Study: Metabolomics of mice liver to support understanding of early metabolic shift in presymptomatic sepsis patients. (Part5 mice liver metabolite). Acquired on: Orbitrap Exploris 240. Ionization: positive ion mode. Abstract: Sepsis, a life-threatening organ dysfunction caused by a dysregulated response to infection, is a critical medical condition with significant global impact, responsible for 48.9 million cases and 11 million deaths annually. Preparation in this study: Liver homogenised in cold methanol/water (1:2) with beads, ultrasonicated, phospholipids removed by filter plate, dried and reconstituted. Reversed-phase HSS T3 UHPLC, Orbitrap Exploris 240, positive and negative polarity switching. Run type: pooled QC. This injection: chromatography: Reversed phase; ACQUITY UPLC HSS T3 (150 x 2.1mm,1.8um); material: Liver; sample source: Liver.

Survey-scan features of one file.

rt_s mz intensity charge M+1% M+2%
396 846.468 7.3e5 2 94 -
396 371.235 5.3e5 - - -
396 875.231 5.0e5 - - -
396 688.695 4.9e5 3 87 -
396 729.194 4.5e5 - - -
396 616.341 3.4e5 - - -
396 664.334 3.4e5 - - -
396 664.168 3.1e5 - - -
396 652.040 2.5e5 - - -
396 500.765 2.4e5 - - -
396 650.021 1.5e5 - - -
396 771.434 1.3e5 - - -
396 636.348 1.3e6 2 78 -
396 797.000 1.2e6 - - -
396 336.192 1.2e6 1 18 -
396 796.799 1.1e6 - - -
396 797.200 1.0e6 - - -
396 302.207 9.4e5 - - -
396 607.369 7.7e5 3 106 -
396 358.174 7.1e5 - - -
396 433.748 6.9e5 - - -
396 797.400 6.5e5 - - -
396 331.989 5.9e5 3 90 -
396 796.599 5.7e5 1 75 -
396 256.166 5.0e5 - - -
396 324.190 4.6e5 - - -
396 612.041 3.7e5 3 97 -
396 490.287 3.2e5 - - -
396 574.320 3.1e5 - - -
396 171.113 2.9e5 - - -
396 492.268 2.8e5 - - -
396 644.909 2.8e5 - - -
396 497.480 2.6e5 - - -
396 247.144 2.5e5 - - -
396 511.793 2.4e5 - - -
396 328.210 2.2e5 - - -
396 775.409 1.9e5 3 93 -
396 786.001 1.5e5 - - -
396 630.326 1.5e5 - - -
397 368.161 1.0e6 - - -
397 373.281 7.3e5 - - -
397 524.003 6.8e5 3 90 -
397 497.794 6.6e5 2 55 -
397 296.158 5.5e5 - - -
397 646.320 4.6e5 - - -
397 449.642 4.0e5 - - -
397 581.334 3.7e5 3 115 -
397 418.209 2.9e5 - - -
397 398.231 2.4e5 - - -
397 225.160 2.2e5 - - -
397 849.433 1.3e5 - - -
397 201.123 1.2e5 - - -
398 255.132 1.3e6 - - -
398 449.241 1.2e6 - - -
398 449.040 8.4e5 - - -
398 580.070 7.6e5 - - -
398 449.441 6.5e5 - - -
398 579.819 6.4e5 2 77 -
398 566.795 5.9e5 - - -
398 504.613 5.4e5 3 82 -
398 772.756 4.0e5 3 128 -
398 574.528 3.5e5 - - -
398 518.801 3.4e5 - - -
398 213.160 2.9e5 - - -
398 709.720 2.9e5 - - -
398 755.058 2.6e5 - - -
398 187.096 2.4e5 - - -
398 568.345 2.3e5 - - -
398 567.295 1.9e5 - - -
398 171.101 1.8e5 - - -
398 517.314 1.4e5 - - -
398 831.414 7.4e5 - - -
398 831.216 7.4e5 - - -
398 831.617 7.0e5 - - -
398 527.355 6.9e5 - - -
398 831.820 5.1e5 - - -
398 623.842 4.7e5 2 52 -
398 623.591 3.6e5 2 109 -
398 831.017 3.5e5 - - -
398 671.446 3.4e5 - - -
398 586.003 2.9e5 3 93 -
398 704.736 2.6e5 - - -
398 799.401 2.2e5 - - -
398 509.285 1.8e5 - - -
399 377.146 8.9e5 - - -
399 336.138 8.4e5 - - -
399 559.802 7.8e5 2 69 -
399 399.128 5.7e5 - - -
399 675.388 4.8e5 3 62 -
399 664.613 4.0e5 - - -
399 799.802 4.0e5 - - -
399 800.003 3.8e5 - - -
399 607.846 3.6e5 - - -
399 867.034 3.3e5 - - -
399 327.137 3.1e5 - - -
399 799.602 2.9e5 - - -
399 334.222 2.6e5 - - -
399 664.364 2.4e5 - - -
399 350.206 2.3e5 - - -
399 658.005 1.9e5 3 89 -
